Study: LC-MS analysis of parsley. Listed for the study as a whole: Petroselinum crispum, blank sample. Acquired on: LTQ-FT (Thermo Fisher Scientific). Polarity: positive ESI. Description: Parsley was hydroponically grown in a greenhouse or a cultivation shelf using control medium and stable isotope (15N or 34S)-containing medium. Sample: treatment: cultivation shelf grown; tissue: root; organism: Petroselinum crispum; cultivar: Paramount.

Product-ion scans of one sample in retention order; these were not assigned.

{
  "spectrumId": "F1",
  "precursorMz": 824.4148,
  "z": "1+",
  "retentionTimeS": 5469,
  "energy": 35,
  "peaks": [[346.3289, 135], [462.4207, 111], [463.5187, 182], [488.3288, 113], [490.5243, 145], [499.4203, 165], [516.2759, 173], [517.3594, 191], [530.6210, 115], [556.6335, 115], [574.6127, 318], [591.9417, 173], [592.6157, 146], [600.6080, 165], [628.4964, 296], [646.4860, 608], [672.3016, 199], [677.4439, 274], [678.6658, 131], [685.4725, 142], [703.5819, 228], [731.5439, 141], [749.6114, 602], [778.5724, 148], [788.1994, 130], [796.4988, 243], [805.5207, 359], [806.6163, 999]]
}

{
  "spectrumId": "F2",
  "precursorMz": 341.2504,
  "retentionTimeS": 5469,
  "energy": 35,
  "peaks": [[121.0239, 43], [135.1173, 24], [143.0486, 40], [159.0518, 26], [169.0960, 40], [173.1533, 45], [187.2145, 48], [209.0059, 28], [245.2975, 22], [283.2175, 23], [295.2934, 44], [299.2977, 35], [305.2650, 59], [313.3028, 29], [323.2672, 999]]
}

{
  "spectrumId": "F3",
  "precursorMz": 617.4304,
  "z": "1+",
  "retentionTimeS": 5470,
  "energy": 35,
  "peaks": [[213.0644, 75], [288.2798, 999], [289.2700, 132], [311.3219, 56], [349.3575, 77], [388.4422, 88], [405.4033, 58], [409.3780, 74], [421.4577, 135], [422.6988, 103], [423.4037, 886], [453.4798, 68], [460.6753, 68], [461.4304, 203], [462.4785, 73], [465.3950, 52], [479.4766, 68], [487.5847, 67], [500.3967, 48], [518.5558, 47], [544.4729, 66], [573.5898, 72], [575.5582, 118], [582.6104, 91], [585.5651, 85], [599.6129, 298], [600.5320, 260], [601.5279, 47]]
}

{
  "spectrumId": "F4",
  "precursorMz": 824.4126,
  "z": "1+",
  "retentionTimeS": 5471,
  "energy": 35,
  "peaks": [[435.4617, 104], [445.4683, 241], [462.5314, 147], [463.3867, 220], [499.4443, 323], [500.3576, 111], [517.5208, 347], [518.9023, 107], [524.9190, 96], [556.8140, 107], [566.5636, 112], [574.5261, 415], [592.6411, 193], [628.4985, 365], [646.0545, 123], [646.6551, 418], [672.3369, 140], [678.4296, 195], [687.3027, 105], [703.4985, 279], [721.6650, 200], [731.5897, 195], [749.4525, 404], [778.1620, 105], [788.3598, 96], [796.5480, 111], [805.6024, 203], [806.6197, 999]]
}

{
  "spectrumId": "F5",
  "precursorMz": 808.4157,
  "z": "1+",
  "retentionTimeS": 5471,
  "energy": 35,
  "peaks": [[275.2519, 161], [276.2459, 75], [286.1232, 192], [372.1855, 103], [401.3522, 242], [419.3710, 290], [420.4314, 73], [457.2617, 89], [496.4810, 713], [497.5447, 125], [516.3183, 287], [517.5138, 103], [558.5365, 89], [559.6732, 118], [560.5007, 296], [561.3779, 92], [577.7028, 111], [579.3632, 104], [612.5764, 76], [646.6408, 87], [661.5991, 78], [715.5046, 135], [733.4715, 105], [746.6292, 82], [772.5643, 102], [773.5438, 76], [790.4776, 999], [791.6257, 554]]
}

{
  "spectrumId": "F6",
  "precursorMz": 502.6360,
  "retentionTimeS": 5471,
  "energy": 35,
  "peaks": [[227.2476, 215], [294.8999, 88], [310.8199, 104], [359.4307, 82], [361.2707, 91], [379.1453, 97], [393.3091, 111], [404.3935, 85], [415.3969, 95], [420.4851, 83], [424.9096, 164], [435.3069, 114], [439.1033, 138], [443.4893, 102], [445.3869, 86], [452.8601, 205], [456.2439, 116], [459.4779, 100], [461.1873, 99], [466.5237, 83], [467.3058, 110], [471.2642, 300], [472.4846, 165], [474.5492, 90], [484.3942, 999], [485.4063, 795], [487.1841, 131], [494.2417, 137]]
}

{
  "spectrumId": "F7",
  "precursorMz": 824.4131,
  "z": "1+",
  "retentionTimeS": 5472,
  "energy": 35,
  "peaks": [[445.5063, 166], [462.4755, 154], [463.4380, 382], [480.5305, 151], [499.5083, 270], [516.5093, 209], [517.4297, 188], [528.5350, 195], [574.6163, 556], [582.6043, 164], [592.4896, 379], [600.4465, 151], [628.7480, 231], [646.4550, 777], [672.5798, 238], [678.0151, 148], [685.5830, 164], [703.4843, 355], [721.3851, 167], [731.5582, 245], [749.5225, 459], [768.4147, 186], [777.4937, 178], [778.5518, 248], [788.6933, 188], [796.6407, 201], [805.4725, 329], [806.5978, 999]]
}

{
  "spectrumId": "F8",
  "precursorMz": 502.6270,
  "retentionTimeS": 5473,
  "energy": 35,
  "peaks": [[227.1357, 397], [267.0500, 186], [269.0946, 195], [277.2332, 148], [319.2874, 239], [334.1554, 280], [359.3864, 206], [361.1216, 161], [363.3118, 169], [369.2021, 276], [372.7052, 218], [420.4637, 173], [435.2444, 173], [440.2051, 147], [442.4319, 138], [443.4301, 348], [447.4820, 442], [453.1676, 179], [456.0610, 218], [457.5038, 269], [458.4723, 162], [459.1846, 196], [460.4574, 194], [466.7686, 211], [470.2689, 365], [471.1819, 384], [484.3392, 999], [485.3618, 889]]
}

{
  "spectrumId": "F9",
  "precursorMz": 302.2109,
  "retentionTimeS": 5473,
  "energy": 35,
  "peaks": [[116.9947, 37], [128.1183, 22], [129.0303, 39], [141.1063, 62], [145.0472, 35], [146.1528, 25], [154.1185, 36], [155.0416, 110], [157.1219, 36], [158.0827, 61], [159.1062, 22], [169.1093, 49], [172.2018, 31], [182.1923, 53], [183.2294, 25], [185.1037, 21], [186.1022, 57], [202.1550, 25], [203.0770, 30], [204.1303, 77], [234.1292, 49], [242.2049, 128], [258.3098, 68], [259.2617, 77], [260.2863, 100], [267.2996, 36], [284.2689, 999], [285.3416, 30]]
}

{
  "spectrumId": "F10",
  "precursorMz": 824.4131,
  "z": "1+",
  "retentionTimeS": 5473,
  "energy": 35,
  "peaks": [[462.4927, 139], [463.4695, 477], [464.4257, 149], [481.5749, 149], [499.3967, 204], [517.4017, 267], [528.5591, 145], [556.4655, 162], [574.5276, 333], [575.5685, 145], [592.4291, 406], [628.5193, 317], [646.4081, 999], [647.4702, 296], [672.5090, 272], [677.6867, 144], [678.5197, 269], [703.4801, 304], [704.3745, 158], [721.5197, 179], [731.4825, 198], [749.6133, 356], [750.5090, 159], [778.6606, 146], [796.5324, 173], [797.4607, 163], [806.4609, 868], [807.4991, 321]]
}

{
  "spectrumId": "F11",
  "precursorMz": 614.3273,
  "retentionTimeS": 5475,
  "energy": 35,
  "peaks": [[252.9884, 172], [283.3459, 120], [343.2955, 127], [361.3675, 122], [374.2856, 191], [411.4086, 180], [423.4039, 131], [463.2004, 126], [479.2933, 228], [483.4305, 252], [484.5530, 197], [497.7747, 125], [508.3110, 146], [524.8254, 157], [539.3546, 280], [545.3504, 136], [565.4570, 190], [567.5891, 417], [568.6640, 288], [569.8196, 154], [572.4423, 319], [579.3765, 236], [583.9327, 129], [586.7759, 881], [595.5246, 999], [596.5740, 814], [597.6334, 158], [604.4902, 138]]
}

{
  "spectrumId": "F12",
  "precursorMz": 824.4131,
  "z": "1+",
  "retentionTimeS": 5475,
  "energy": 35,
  "peaks": [[445.4134, 203], [460.5222, 209], [462.3965, 227], [463.4851, 549], [499.4445, 395], [517.2672, 573], [518.5358, 238], [528.5217, 194], [546.3872, 249], [556.4727, 244], [574.4912, 602], [592.5226, 342], [610.5654, 303], [628.4907, 407], [646.4460, 999], [647.5416, 329], [672.3739, 315], [678.5908, 259], [703.5794, 340], [704.5549, 262], [721.5471, 283], [731.4647, 293], [749.4847, 610], [750.4277, 269], [796.4285, 249], [797.7050, 229], [806.5626, 982], [807.6037, 662]]
}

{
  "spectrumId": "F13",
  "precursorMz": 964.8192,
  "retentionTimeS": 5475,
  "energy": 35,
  "peaks": [[344.1122, 141], [405.1940, 209], [406.5011, 138], [431.3412, 126], [494.4810, 127], [528.7809, 186], [603.2125, 81], [645.5944, 191], [653.8918, 145], [672.5208, 163], [684.2892, 181], [690.7692, 94], [698.9894, 89], [701.5473, 132], [702.5225, 101], [711.5430, 86], [746.7916, 93], [762.6343, 137], [783.9160, 447], [795.9984, 161], [830.4617, 150], [871.4587, 219], [889.7737, 81], [904.8915, 163], [908.5078, 167], [918.4459, 109], [932.7571, 83], [946.5979, 999]]
}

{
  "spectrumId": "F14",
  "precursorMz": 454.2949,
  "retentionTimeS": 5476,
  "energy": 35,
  "peaks": [[296.2474, 155], [297.2770, 22], [298.3058, 26], [302.2040, 27], [328.1658, 78], [348.3490, 28], [356.2712, 35], [366.4051, 27], [367.2577, 84], [380.4080, 62], [382.3414, 21], [404.3374, 25], [408.2025, 34], [413.0510, 21], [422.3896, 999], [423.3370, 167], [426.3972, 32], [435.3844, 36], [436.3593, 176], [437.3800, 51]]
}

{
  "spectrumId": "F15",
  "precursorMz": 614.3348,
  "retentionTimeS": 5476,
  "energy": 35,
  "peaks": [[245.2804, 123], [251.1236, 207], [282.2552, 260], [284.1658, 132], [327.2579, 195], [367.2395, 145], [393.2573, 124], [409.4880, 152], [453.0717, 151], [481.3278, 334], [484.3754, 142], [485.4329, 154], [487.6509, 121], [509.4617, 123], [539.5261, 226], [547.3433, 157], [551.1588, 139], [553.5703, 309], [564.4368, 118], [567.6422, 238], [568.3088, 362], [572.5690, 385], [577.7709, 114], [578.4854, 292], [586.6616, 920], [595.5168, 932], [596.4808, 999], [597.2484, 472]]
}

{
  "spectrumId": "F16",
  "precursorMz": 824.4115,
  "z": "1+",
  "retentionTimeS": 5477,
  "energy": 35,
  "peaks": [[445.5250, 153], [462.4973, 127], [463.4135, 337], [499.5323, 230], [500.4017, 127], [517.4752, 234], [518.5654, 133], [556.2961, 153], [566.5905, 136], [574.4943, 415], [575.4590, 179], [592.6855, 172], [628.4665, 328], [646.4201, 899], [647.4835, 368], [672.4731, 165], [678.4192, 217], [685.4373, 141], [703.5123, 330], [704.5367, 128], [721.5692, 168], [731.4467, 205], [732.3452, 140], [749.5037, 412], [750.4330, 153], [796.4678, 260], [806.4801, 999], [807.4949, 475]]
}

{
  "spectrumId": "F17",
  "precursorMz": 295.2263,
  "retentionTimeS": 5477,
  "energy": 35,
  "peaks": [[195.0979, 27], [237.1359, 56], [253.2186, 23], [259.2373, 26], [277.2465, 999]]
}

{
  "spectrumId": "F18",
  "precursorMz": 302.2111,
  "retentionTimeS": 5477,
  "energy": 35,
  "peaks": [[117.1035, 45], [128.0764, 29], [129.1556, 39], [131.0351, 26], [140.9889, 79], [144.0145, 27], [145.0667, 45], [154.1597, 54], [155.0544, 114], [158.1908, 41], [169.1365, 49], [172.2019, 28], [182.2007, 48], [183.1983, 30], [186.1447, 92], [204.1120, 65], [216.2657, 31], [234.1158, 52], [241.2165, 28], [242.2637, 100], [243.0639, 29], [256.2316, 40], [257.1684, 27], [259.1982, 55], [260.2397, 99], [274.2291, 51], [284.1669, 999], [285.3304, 50]]
}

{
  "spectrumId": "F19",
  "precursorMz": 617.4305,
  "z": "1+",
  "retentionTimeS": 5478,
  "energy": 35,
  "peaks": [[213.1629, 80], [288.3142, 632], [326.2751, 78], [389.3350, 80], [403.4118, 84], [409.4351, 168], [411.2592, 84], [421.5193, 95], [422.3712, 151], [423.4529, 405], [424.4838, 999], [425.4437, 420], [454.4538, 79], [461.3972, 96], [462.5278, 208], [466.4484, 100], [477.3959, 76], [479.3904, 115], [541.6016, 75], [545.5328, 77], [559.5121, 84], [573.6009, 87], [574.5557, 90], [575.5586, 90], [576.5989, 137], [583.6098, 165], [600.5759, 584], [601.5079, 685]]
}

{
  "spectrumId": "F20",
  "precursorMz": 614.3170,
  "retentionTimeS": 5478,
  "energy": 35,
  "peaks": [[282.3047, 120], [311.3762, 130], [327.2241, 128], [377.3531, 102], [407.1855, 97], [435.4274, 101], [439.2574, 111], [484.2989, 96], [497.3926, 198], [509.2095, 216], [525.6680, 114], [539.2846, 182], [553.2888, 247], [554.7672, 114], [567.6279, 132], [568.4019, 155], [569.5032, 175], [572.5495, 237], [577.3133, 97], [578.3304, 115], [581.5634, 167], [585.6379, 108], [586.7184, 719], [595.6489, 999], [596.6056, 495], [597.5013, 261], [598.6612, 117], [604.7982, 133]]
}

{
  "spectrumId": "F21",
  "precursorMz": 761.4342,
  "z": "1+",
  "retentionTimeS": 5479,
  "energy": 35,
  "peaks": [[364.3580, 22], [409.3344, 999], [519.4935, 21], [563.4160, 39], [701.6993, 21], [742.7001, 41], [743.6225, 145], [744.6023, 32]]
}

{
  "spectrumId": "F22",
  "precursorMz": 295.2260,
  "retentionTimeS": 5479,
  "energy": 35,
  "peaks": [[237.1645, 48], [267.1910, 25], [277.1792, 999]]
}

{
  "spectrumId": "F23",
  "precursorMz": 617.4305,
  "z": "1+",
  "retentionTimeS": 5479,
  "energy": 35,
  "peaks": [[288.2513, 729], [289.3070, 559], [290.2426, 107], [409.2929, 169], [419.0743, 105], [421.5068, 150], [422.7159, 304], [424.4405, 999], [425.3724, 666], [431.4072, 97], [461.4310, 151], [462.4307, 210], [466.3461, 87], [531.5170, 82], [541.4499, 159], [545.5953, 132], [555.5580, 87], [561.2047, 88], [573.5893, 110], [574.7484, 114], [576.5407, 162], [583.5401, 148], [586.4803, 116], [587.5352, 97], [590.6209, 86], [600.5250, 815], [601.4742, 920], [602.4445, 114]]
}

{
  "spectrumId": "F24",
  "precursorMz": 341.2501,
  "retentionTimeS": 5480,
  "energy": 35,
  "peaks": [[121.1053, 30], [135.1424, 22], [143.0469, 22], [169.1483, 21], [173.0008, 52], [187.1641, 26], [209.0416, 30], [245.3088, 24], [295.2762, 29], [299.1505, 23], [305.2597, 38], [313.3195, 32], [323.2693, 999]]
}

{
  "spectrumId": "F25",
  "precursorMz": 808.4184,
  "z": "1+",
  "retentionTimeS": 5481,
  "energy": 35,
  "peaks": [[275.1911, 74], [286.1343, 56], [329.2170, 41], [372.1689, 59], [401.3835, 118], [413.2953, 44], [419.3290, 108], [431.2810, 57], [483.5426, 34], [496.4794, 302], [502.4583, 36], [516.0123, 66], [560.3693, 132], [578.0617, 75], [612.5329, 40], [628.5141, 38], [643.4335, 41], [646.3797, 44], [661.5482, 103], [678.9307, 54], [715.5897, 102], [733.4505, 107], [746.6541, 57], [762.4505, 58], [772.5833, 88], [775.5732, 36], [789.6683, 151], [790.4942, 999]]
}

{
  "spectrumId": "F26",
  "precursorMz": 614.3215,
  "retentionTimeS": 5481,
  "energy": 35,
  "peaks": [[283.2881, 116], [293.1652, 87], [311.3382, 126], [327.2039, 97], [416.4301, 122], [423.3784, 84], [426.5060, 121], [460.4453, 88], [494.4293, 108], [497.4554, 92], [509.4609, 197], [525.2896, 157], [539.4219, 257], [547.1999, 109], [551.5436, 112], [553.6312, 102], [567.4675, 130], [568.6315, 256], [572.5088, 101], [578.0871, 171], [579.2219, 267], [581.6284, 120], [586.6865, 124], [590.7781, 140], [595.5086, 428], [596.4258, 999], [597.3550, 294], [598.6693, 160]]
}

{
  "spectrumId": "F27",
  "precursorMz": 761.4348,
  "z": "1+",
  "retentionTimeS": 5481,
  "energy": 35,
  "peaks": [[364.4017, 21], [391.4375, 45], [409.3176, 999], [518.4592, 27], [549.4913, 20], [563.4688, 24], [583.5667, 37], [742.8589, 55], [743.5093, 97], [744.3655, 31]]
}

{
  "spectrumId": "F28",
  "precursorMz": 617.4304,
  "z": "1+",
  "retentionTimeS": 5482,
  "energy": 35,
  "peaks": [[288.2675, 599], [289.2624, 681], [338.2631, 88], [405.2122, 90], [409.3350, 217], [411.4688, 91], [422.3742, 84], [423.4595, 430], [424.4585, 999], [425.4760, 616], [447.4809, 87], [461.5333, 151], [462.4986, 135], [465.4819, 109], [487.7038, 89], [500.1130, 80], [545.5270, 148], [559.6701, 127], [573.5836, 132], [574.4779, 81], [576.6378, 116], [577.5988, 84], [583.5692, 165], [586.5912, 107], [587.5909, 78], [600.5728, 689], [601.5153, 914], [602.5417, 76]]
}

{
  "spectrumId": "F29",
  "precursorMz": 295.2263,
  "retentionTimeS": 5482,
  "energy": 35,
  "peaks": [[237.1376, 66], [259.1835, 31], [277.1967, 999]]
}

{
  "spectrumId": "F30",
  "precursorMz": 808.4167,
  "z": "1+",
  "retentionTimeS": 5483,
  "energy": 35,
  "peaks": [[273.2197, 46], [274.2144, 39], [275.1628, 41], [286.0076, 61], [389.4445, 39], [401.3550, 50], [419.4392, 65], [457.1741, 43], [496.5212, 265], [501.3265, 57], [515.5032, 41], [516.5583, 41], [520.4243, 40], [558.5179, 40], [560.4948, 162], [612.4803, 76], [630.4772, 41], [643.4232, 51], [646.4516, 46], [661.4490, 110], [705.6002, 42], [715.5513, 165], [733.4756, 125], [746.6115, 42], [772.5760, 66], [789.8266, 180], [790.5213, 999], [791.4739, 56]]
}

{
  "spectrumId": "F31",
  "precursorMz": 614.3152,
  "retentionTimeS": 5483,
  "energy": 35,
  "peaks": [[253.1115, 150], [367.1948, 111], [425.4280, 201], [427.4624, 213], [429.5146, 112], [440.9395, 173], [465.0320, 111], [467.3428, 145], [483.5004, 140], [484.4225, 117], [509.4744, 123], [512.7347, 209], [516.6287, 123], [536.5656, 115], [539.4647, 225], [543.3626, 128], [545.9370, 115], [554.3630, 173], [565.4058, 148], [567.5106, 612], [569.2840, 154], [572.8520, 148], [585.5958, 154], [586.6496, 408], [595.5821, 897], [596.4852, 999], [597.5041, 621], [605.3630, 143]]
}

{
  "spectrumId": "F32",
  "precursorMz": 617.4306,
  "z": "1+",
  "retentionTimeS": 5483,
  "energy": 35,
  "peaks": [[288.2594, 496], [289.3105, 375], [296.2656, 79], [409.4947, 189], [422.4893, 87], [423.4800, 328], [424.4089, 607], [425.3689, 701], [432.3410, 72], [461.3207, 139], [462.4727, 151], [466.3998, 64], [489.4133, 69], [503.4432, 80], [518.5893, 65], [519.4600, 71], [545.7020, 90], [555.6786, 79], [558.8544, 108], [559.9299, 149], [561.4562, 131], [572.9729, 125], [574.2258, 140], [583.7656, 208], [587.5655, 84], [590.6656, 64], [600.5793, 523], [601.5107, 999]]
}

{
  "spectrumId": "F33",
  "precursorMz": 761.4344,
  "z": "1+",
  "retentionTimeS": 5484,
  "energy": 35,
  "peaks": [[392.3290, 26], [409.2869, 999], [742.7235, 31], [743.4935, 90], [744.3867, 22]]
}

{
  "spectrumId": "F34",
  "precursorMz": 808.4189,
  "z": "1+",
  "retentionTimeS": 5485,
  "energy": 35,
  "peaks": [[274.1757, 35], [308.3018, 39], [329.3398, 54], [419.3920, 42], [441.3132, 29], [483.5284, 36], [496.4817, 146], [502.6010, 24], [515.6254, 42], [517.5775, 51], [520.4335, 31], [540.4388, 72], [558.5939, 51], [560.4277, 74], [612.6062, 45], [643.3372, 76], [646.4604, 60], [661.4718, 173], [671.6885, 25], [679.2371, 70], [687.6131, 28], [715.4879, 181], [733.5345, 115], [746.7657, 82], [772.6273, 30], [789.8022, 159], [790.4744, 999], [791.3137, 28]]
}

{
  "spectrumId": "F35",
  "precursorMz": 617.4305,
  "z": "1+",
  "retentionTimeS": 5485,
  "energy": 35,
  "peaks": [[286.3005, 46], [288.1687, 265], [289.2831, 339], [409.3019, 156], [411.4664, 108], [423.5031, 308], [425.5131, 422], [431.4326, 57], [438.5293, 51], [445.2893, 48], [450.8828, 55], [461.5099, 45], [462.4368, 134], [465.2847, 49], [471.5061, 58], [503.4914, 59], [516.3300, 65], [533.2682, 64], [541.5656, 49], [545.5871, 77], [560.6391, 48], [573.5516, 92], [574.6971, 112], [582.8018, 60], [583.5372, 62], [587.5993, 113], [600.6027, 445], [601.4430, 999]]
}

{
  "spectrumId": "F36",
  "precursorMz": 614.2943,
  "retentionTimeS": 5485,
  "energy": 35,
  "peaks": [[197.1630, 116], [207.0926, 160], [291.3409, 123], [351.3256, 108], [405.7454, 127], [451.7474, 100], [468.2294, 102], [471.5614, 111], [483.3505, 128], [496.2169, 105], [502.8009, 186], [522.3834, 107], [525.4233, 190], [539.4148, 198], [553.5042, 164], [554.2326, 101], [555.4791, 161], [567.5837, 695], [568.6688, 255], [569.5207, 138], [578.8131, 161], [581.8043, 135], [583.6572, 118], [584.8092, 100], [586.7567, 202], [595.4841, 679], [596.5697, 999], [597.5643, 301]]
}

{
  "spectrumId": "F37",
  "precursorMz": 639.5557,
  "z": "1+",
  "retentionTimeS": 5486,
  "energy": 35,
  "peaks": [[201.1653, 75], [369.3107, 101], [371.1141, 59], [387.3076, 207], [389.3033, 497], [407.2299, 142], [421.3072, 84], [425.5120, 64], [430.1769, 77], [497.4086, 80], [510.9886, 97], [520.6262, 70], [523.3870, 67], [553.5501, 77], [565.4694, 141], [579.2208, 114], [580.5769, 100], [589.6073, 75], [593.5536, 61], [594.4927, 110], [595.3861, 63], [603.5580, 104], [607.0696, 62], [607.7700, 59], [611.5934, 143], [620.5071, 142], [621.5823, 999], [622.6719, 88]]
}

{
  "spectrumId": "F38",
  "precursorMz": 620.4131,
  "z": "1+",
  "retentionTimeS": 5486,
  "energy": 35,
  "peaks": [[376.2687, 67], [409.2621, 281], [410.3055, 47], [411.4124, 103], [423.2903, 115], [425.3923, 648], [426.3867, 223], [449.4097, 55], [462.5422, 51], [465.3618, 85], [473.4702, 40], [481.3323, 46], [505.6180, 39], [545.6644, 69], [557.8046, 78], [558.6810, 47], [559.9183, 69], [561.4516, 70], [573.3484, 103], [575.9223, 51], [576.5776, 97], [579.4739, 60], [584.5786, 81], [587.6259, 111], [588.6605, 55], [601.4298, 999], [602.5082, 381], [603.4682, 131]]
}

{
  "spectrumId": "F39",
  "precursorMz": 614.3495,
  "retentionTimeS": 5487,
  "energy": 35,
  "peaks": [[221.1662, 118], [295.2493, 117], [297.3557, 96], [311.3254, 96], [326.1681, 116], [385.0222, 195], [388.2940, 122], [404.4418, 115], [429.4626, 116], [441.4938, 111], [449.0357, 116], [483.4169, 146], [510.4161, 128], [513.3979, 108], [530.4827, 113], [535.5490, 101], [540.6609, 205], [553.3843, 135], [567.5543, 277], [568.4940, 385], [570.7737, 98], [572.8626, 142], [578.1922, 173], [581.4583, 104], [586.6985, 124], [595.5001, 633], [596.5499, 999], [597.5876, 151]]
}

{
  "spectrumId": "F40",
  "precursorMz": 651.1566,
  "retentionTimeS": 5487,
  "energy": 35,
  "peaks": [[271.0986, 999], [313.2478, 29], [327.2880, 21], [403.1703, 21], [423.3257, 59], [433.2346, 64], [435.3361, 23], [475.2295, 22], [509.2787, 25], [519.1318, 597], [565.2034, 48], [577.4875, 29], [589.0974, 31], [590.3354, 60], [591.5640, 43], [606.8384, 28], [614.6272, 36], [615.4870, 31], [618.6729, 25], [619.5220, 148], [632.5222, 120], [633.6247, 103]]
}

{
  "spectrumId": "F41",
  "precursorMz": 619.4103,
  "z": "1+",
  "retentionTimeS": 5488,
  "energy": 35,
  "peaks": [[289.2388, 54], [365.4498, 42], [405.2786, 43], [407.3317, 43], [409.2259, 299], [410.3244, 74], [411.3721, 102], [423.3857, 104], [425.4554, 721], [426.4120, 187], [465.2347, 57], [466.2799, 62], [504.4313, 44], [556.2662, 47], [557.3372, 74], [559.4017, 55], [561.5312, 112], [573.4781, 86], [574.4227, 102], [576.5413, 292], [583.4803, 89], [584.5735, 86], [585.3516, 63], [587.5981, 65], [588.6713, 116], [601.4630, 999], [602.5051, 536], [603.4020, 132]]
}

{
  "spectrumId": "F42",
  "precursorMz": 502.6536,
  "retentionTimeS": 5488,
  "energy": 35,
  "peaks": [[159.1642, 101], [221.0930, 284], [247.1929, 136], [273.2848, 143], [275.2319, 277], [316.3420, 88], [329.2263, 80], [331.3716, 292], [335.0159, 202], [355.1476, 87], [359.4027, 78], [364.8178, 123], [369.2949, 195], [373.3694, 89], [389.0321, 79], [402.2945, 154], [439.2478, 106], [445.4821, 234], [447.3548, 95], [453.2765, 231], [456.3418, 92], [457.1703, 83], [458.4824, 77], [467.4560, 152], [470.4687, 134], [471.3377, 152], [484.3057, 999], [485.3308, 689]]
}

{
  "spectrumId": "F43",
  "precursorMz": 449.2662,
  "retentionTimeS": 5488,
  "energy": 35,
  "peaks": [[209.2163, 49], [249.1966, 40], [265.3085, 58], [277.1121, 58], [295.1162, 47], [307.1899, 38], [319.3069, 53], [321.0697, 48], [332.1066, 37], [335.1524, 50], [337.3405, 121], [349.2559, 92], [361.3159, 67], [373.3723, 43], [377.3796, 39], [387.4449, 69], [390.2614, 40], [391.3013, 214], [393.1397, 61], [403.4208, 53], [405.3969, 73], [413.1369, 115], [415.3197, 39], [417.3265, 97], [421.4781, 106], [430.5130, 328], [431.2809, 999], [432.0826, 41]]
}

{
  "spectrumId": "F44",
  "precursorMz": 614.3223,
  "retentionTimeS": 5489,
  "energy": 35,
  "peaks": [[221.2322, 112], [371.2177, 74], [403.4209, 66], [465.4108, 88], [483.2263, 119], [485.3719, 99], [521.1438, 95], [522.4571, 67], [525.3952, 67], [530.6154, 93], [537.6658, 65], [539.4405, 89], [544.0987, 124], [545.2595, 106], [550.0087, 108], [551.6455, 110], [553.4799, 167], [554.4861, 71], [567.3380, 205], [568.4529, 177], [569.3908, 111], [570.1580, 98], [577.4081, 180], [586.9467, 72], [595.5386, 999], [596.5054, 551], [597.2653, 308], [598.6147, 121]]
}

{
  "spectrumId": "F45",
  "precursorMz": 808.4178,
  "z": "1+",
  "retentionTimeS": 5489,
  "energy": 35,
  "peaks": [[275.2161, 24], [302.3026, 31], [329.3328, 50], [330.3945, 46], [331.3195, 27], [458.4680, 23], [496.4897, 31], [497.4328, 69], [516.4388, 35], [517.5486, 37], [518.4758, 26], [541.3761, 33], [559.5511, 24], [644.5485, 32], [645.5353, 30], [661.9921, 59], [662.5983, 88], [663.5401, 50], [680.2614, 44], [681.3690, 26], [716.5565, 107], [717.6837, 50], [734.4329, 112], [735.4615, 35], [747.6920, 31], [773.5841, 41], [791.4482, 999], [792.5605, 437]]
}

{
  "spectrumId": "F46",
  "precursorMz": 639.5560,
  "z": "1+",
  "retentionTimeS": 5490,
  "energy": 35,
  "peaks": [[191.0944, 45], [205.2283, 41], [233.0575, 42], [247.2461, 57], [327.1715, 44], [351.2111, 69], [369.4045, 90], [371.3394, 124], [375.2710, 40], [387.2780, 145], [389.3992, 379], [391.2075, 39], [406.8380, 292], [425.3333, 58], [443.3654, 45], [471.3840, 79], [491.4236, 37], [497.2265, 53], [505.4423, 44], [539.3663, 89], [581.5342, 36], [603.1851, 50], [606.6831, 38], [607.7166, 63], [611.6184, 113], [620.4977, 99], [621.5955, 999], [622.5497, 50]]
}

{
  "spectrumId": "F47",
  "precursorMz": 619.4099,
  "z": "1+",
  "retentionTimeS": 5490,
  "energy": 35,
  "peaks": [[390.4608, 39], [409.3611, 280], [410.4348, 46], [423.4930, 85], [424.2220, 42], [425.2835, 729], [426.3726, 182], [461.3669, 40], [466.3634, 39], [515.5281, 52], [519.6686, 57], [531.4056, 48], [557.1081, 38], [559.3660, 103], [561.4971, 38], [573.5909, 41], [574.5188, 53], [575.4942, 71], [576.6318, 209], [583.4796, 78], [587.4406, 81], [588.4937, 60], [589.3682, 37], [598.7314, 46], [600.8261, 65], [601.4355, 999], [602.4560, 594], [603.4394, 63]]
}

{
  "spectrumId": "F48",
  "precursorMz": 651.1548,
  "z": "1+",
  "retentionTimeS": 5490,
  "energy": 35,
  "peaks": [[271.0687, 999], [313.0332, 41], [359.8424, 25], [401.3759, 23], [403.3059, 27], [433.1754, 43], [440.3259, 32], [453.4131, 20], [463.3364, 21], [475.1630, 25], [501.2646, 24], [509.3939, 26], [519.1380, 564], [531.3409, 25], [562.5842, 21], [565.2791, 49], [567.4015, 24], [589.2798, 65], [590.4060, 41], [591.4814, 38], [593.4749, 24], [604.8407, 26], [614.6070, 32], [615.4770, 30], [618.4661, 26], [619.4897, 165], [632.5434, 174], [633.5040, 182]]
}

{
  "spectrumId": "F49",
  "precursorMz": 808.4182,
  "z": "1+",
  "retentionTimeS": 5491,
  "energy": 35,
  "peaks": [[274.1663, 44], [275.1554, 41], [301.3473, 29], [329.2309, 55], [330.1895, 48], [484.4661, 39], [496.5170, 42], [497.5080, 77], [515.2435, 29], [516.4357, 37], [520.8069, 30], [559.6646, 39], [643.9533, 63], [644.7295, 29], [645.5666, 30], [647.5338, 67], [661.6661, 40], [662.4382, 141], [663.4919, 47], [680.3080, 27], [681.2211, 30], [716.5933, 149], [717.5082, 64], [734.5073, 105], [735.4101, 39], [747.6096, 57], [791.5165, 999], [792.5974, 346]]
}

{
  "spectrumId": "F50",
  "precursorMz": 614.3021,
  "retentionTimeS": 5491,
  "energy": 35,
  "peaks": [[221.2416, 227], [311.2712, 150], [350.8915, 139], [369.3380, 139], [381.2853, 163], [423.2899, 154], [440.2353, 145], [441.2322, 140], [450.8782, 129], [465.2675, 173], [479.3906, 141], [486.4120, 248], [514.4747, 147], [522.6384, 174], [541.4655, 130], [550.9893, 157], [554.4517, 141], [555.4500, 188], [567.5793, 559], [568.7236, 263], [577.4955, 169], [581.5110, 221], [583.3450, 249], [584.3237, 139], [586.5084, 204], [595.4921, 899], [596.3848, 999], [597.4585, 594]]
}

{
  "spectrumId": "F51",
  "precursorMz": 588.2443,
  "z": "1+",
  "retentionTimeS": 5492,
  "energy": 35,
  "peaks": [[221.1711, 446], [249.1538, 95], [259.1978, 118], [275.1006, 97], [289.2946, 207], [335.1703, 146], [398.9288, 199], [452.7550, 97], [456.4777, 136], [484.7971, 121], [485.4089, 122], [499.5294, 122], [514.4444, 110], [524.2181, 109], [525.3596, 156], [528.3118, 182], [529.5013, 122], [538.8247, 292], [539.7130, 172], [541.4796, 129], [542.3824, 233], [551.3401, 139], [552.8111, 185], [555.4490, 123], [559.5383, 210], [569.4277, 999], [570.5587, 983], [571.5904, 178]]
}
